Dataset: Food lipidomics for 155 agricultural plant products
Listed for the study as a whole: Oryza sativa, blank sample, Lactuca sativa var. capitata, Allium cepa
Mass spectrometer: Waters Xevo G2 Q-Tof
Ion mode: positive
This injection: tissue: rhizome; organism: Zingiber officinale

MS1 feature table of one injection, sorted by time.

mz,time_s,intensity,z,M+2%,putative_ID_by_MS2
1039.747,317,5.4e4,1,28,
1004.711,317,2.9e4,1,-,
682.633,317,2.1e4,-,-,
1059.769,317,4.4e3,1,-,
1085.789,319,1.6e4,1,23,
1309.933,319,1.4e4,1,39,
1018.740,319,5.0e3,-,-,
1024.735,319,2.9e3,1,-,
984.723,319,2.5e3,-,-,
806.663,321,9.5e3,1,-,
612.556,324,4.8e4,1,-,DG 34:1; C37H70O5 [M+NH4]+
577.519,324,7.5e3,1,-,
624.629,324,5.3e3,-,-,
313.274,324,5.3e3,-,-,
826.676,326,1.2e5,1,-,
808.667,326,3.2e4,1,15,C48H90NO8+
872.637,326,1.1e4,1,-,PS 42:2; C48H90NO10P [M+H]+
829.690,326,5.1e3,-,-,
783.574,326,2.4e3,-,-,
1099.806,326,2.0e3,1,-,
566.436,329,4.1e3,-,-,
1056.773,329,2.7e3,-,-,
1015.748,331,1.4e5,1,27,
980.711,331,8.9e4,1,-,
1061.790,331,4.5e4,1,26,
858.702,331,4.1e4,1,17,C49H95NO10 [M+H]+
766.540,331,5.2e3,1,-,
1057.783,331,4.6e3,-,-,
1002.752,331,3.4e3,1,-,
1044.772,331,3.3e3,1,-,
1333.932,331,2.3e3,-,-,
1058.800,331,2.1e3,1,-,
840.665,331,2.1e3,1,-,
638.571,333,1.9e4,1,-,
1026.739,333,2.5e3,1,-,
1032.760,333,2.4e3,1,-,
854.684,339,3.1e4,1,21,C53H92NO7+
1006.726,339,1.8e4,1,-,
1075.805,339,8.8e3,1,21,
682.633,342,2.4e4,1,-,C42H83NO5 [M+H]+
840.689,342,2.3e4,1,-,C49H93NO9 [M+H]+
770.607,342,7.9e3,1,12,
752.602,342,4.6e3,1,-,
978.748,342,4.6e3,1,-,
886.652,342,4.4e3,-,-,
816.654,344,7.0e3,1,8,
1309.931,344,6.0e3,1,33,
1002.750,344,5.3e3,-,-,
804.674,344,3.8e3,-,-,
1003.768,344,3.2e3,-,-,
1070.812,344,2.3e3,-,-,
872.716,345,1.1e5,1,19,C50H97NO10 [M+H]+
710.664,345,1.1e4,1,-,
1046.771,347,2.8e4,1,23,DGDG 42:2; C57H104O15 [M+NH4]+
842.680,348,3.1e4,1,-,C52H92NO7+
1064.796,348,2.3e3,-,-,
684.647,353,2.1e4,1,-,
654.637,353,7.1e3,1,-,
830.684,353,6.5e3,1,-,
982.726,354,5.0e4,1,26,
854.705,356,7.5e4,1,-,
666.638,356,3.3e4,1,9,C42H84NO4+
836.696,356,1.9e4,1,6,
1047.790,356,6.9e3,-,-,
692.656,356,3.7e3,-,-,
1089.810,356,2.0e3,1,-,
856.701,358,2.0e5,1,18,C53H94NO7+
397.382,358,9.3e3,1,-,
1043.778,358,9.2e3,1,21,
1008.744,358,7.8e3,1,32,
696.651,358,6.3e3,-,-,
425.290,358,3.7e3,-,-,
397.381,360,7.5e3,1,-,
886.732,361,7.0e3,1,-,
1072.799,361,4.8e3,1,35,
1142.851,361,4.0e3,1,-,
997.774,361,2.3e3,-,-,
818.685,362,2.9e4,1,12,Glucopyranoside; (3beta;24R)-ergost-5-en-3-yl; 6-hexadecanoate; C50H88O7 [M+NH4]+
828.647,362,8.6e3,1,-,
1060.789,362,7.5e3,1,30,
383.366,362,4.3e3,-,-,
1002.769,362,2.2e3,1,-,
900.663,362,2.0e3,1,-,
830.679,363,1.3e4,1,-,C51H92NO7+
766.540,363,3.3e3,1,-,
844.698,366,4.9e3,1,-,
668.654,367,7.7e4,1,12,
698.666,368,4.7e3,-,-,
926.741,368,2.1e3,-,-,
1022.788,370,2.3e4,1,-,C59H108NO12+
871.578,370,4.2e3,-,-,
832.702,371,1.5e5,1,18,Sitoindoside I; C51H90O7 [M+NH4]+
1048.803,371,8.6e4,1,24,C61H110NO12+
397.382,371,2.1e4,1,6,
680.655,371,1.3e4,-,-,C43H86NO4+
401.289,371,8.7e3,1,-,
711.670,371,6.7e3,-,-,
1196.883,371,3.5e3,-,-,
1118.855,373,9.9e3,1,27,
1074.807,375,2.6e4,1,22,
900.757,375,3.0e3,-,-,
858.717,377,5.3e4,1,17,C53H96NO7+
844.673,377,2.4e3,-,-,
870.694,378,9.3e3,1,19,PC 42:2; C50H96NO8P [M+H]+
842.663,378,3.6e3,-,-,
1143.849,380,2.0e3,1,-,
682.669,382,1.4e4,1,9,
712.681,382,6.8e3,1,14,
1173.877,383,2.5e3,1,-,
1071.815,383,2.3e3,1,-,
1071.804,384,2.3e3,1,-,
1024.801,385,2.1e5,1,26,C59H110NO12+
928.756,385,7.8e3,1,-,
694.669,386,1.1e4,1,12,
846.710,386,3.1e3,-,-,
1050.817,389,3.6e4,1,25,
844.687,389,4.8e3,1,-,
1154.836,389,3.0e3,1,30,
1088.820,389,2.2e3,-,-,
829.702,392,2.5e3,1,17,
856.677,393,5.8e3,1,-,
1172.869,393,2.9e3,-,-,
1076.825,393,3.6e3,-,-,
694.636,393,2.0e3,-,-,
886.724,393,2.0e3,1,21,
884.708,393,5.3e3,1,-,
826.674,395,3.5e3,1,15,
630.582,395,2.4e3,1,-,
696.685,396,2.3e4,1,14,
1032.808,397,3.8e3,1,23,
1038.810,397,3.1e3,1,-,
860.731,399,1.7e4,1,21,C53H98NO7+
397.381,399,2.5e3,1,-,
1058.820,400,5.2e3,1,25,
1026.818,401,4.3e4,1,24,
886.748,402,3.1e3,1,-,
912.753,402,2.8e3,1,17,
1102.834,402,4.0e3,1,-,
1145.889,403,3.9e3,1,35,
1466.000,404,5.2e3,1,-,
1145.875,404,3.9e3,-,-,
1464.992,406,4.8e3,-,-,
1136.827,406,3.2e3,1,-,
1171.863,407,6.9e3,1,36,
1052.833,408,2.1e4,1,27,
1187.916,410,2.8e3,1,-,
1099.843,410,2.2e3,1,-,
1009.813,410,2.1e3,1,-,
1186.905,411,2.1e3,1,-,
898.725,411,5.3e3,-,-,
1078.846,411,2.1e3,1,-,
1034.821,412,1.9e4,1,24,
899.728,413,2.8e3,-,-,
588.534,414,6.8e3,1,-,
571.505,414,2.2e3,1,-,
872.715,415,3.4e3,1,-,
1060.838,417,3.7e3,1,34,
1449.979,417,3.3e3,1,-,
1110.842,417,2.4e3,1,33,
1467.003,418,1.4e4,1,40,
1127.868,418,2.2e3,-,-,
723.666,421,2.7e3,1,-,
1185.883,421,2.6e3,-,-,
1113.854,422,2.6e3,-,-,
722.665,422,5.3e3,-,-,
1186.897,422,2.0e3,-,-,
1138.845,423,3.8e3,-,-,
1010.821,425,2.4e4,1,21,
1054.846,425,2.8e3,1,21,
888.765,426,2.1e3,1,-,
812.653,427,8.6e3,1,20,
658.610,428,4.1e3,1,14,
1173.901,428,2.5e3,-,-,
1139.852,428,2.7e3,-,-,
716.669,429,6.4e3,1,19,
768.665,429,2.9e3,-,-,
1036.838,429,1.3e4,1,28,
1093.840,432,2.8e3,-,-,
1173.917,432,2.6e3,-,-,
1469.023,433,3.4e3,1,44,
1092.836,433,4.3e3,-,-,
690.504,433,2.4e3,-,-,
1127.874,434,7.8e3,1,37,
1174.915,434,3.2e3,-,-,
1062.855,434,2.1e3,-,-,
1173.920,435,2.2e3,-,-,
1012.838,442,1.4e4,1,18,
616.565,444,1.9e4,1,-,C40H74NO3+
599.538,444,4.2e3,-,-,
657.586,444,2.9e3,-,-,
658.604,444,3.4e3,1,-,
657.594,444,2.5e3,-,-,
1141.886,445,2.5e3,-,-,
892.739,447,1.4e4,1,19,TG 54:8; C57H94O6 [M+NH4]+
934.776,447,2.2e3,1,-,
1142.888,447,2.0e3,-,-,
1038.854,448,3.4e3,1,23,
750.696,449,2.1e3,1,12,
854.720,450,4.2e3,1,24,
1108.894,453,3.3e3,-,-,
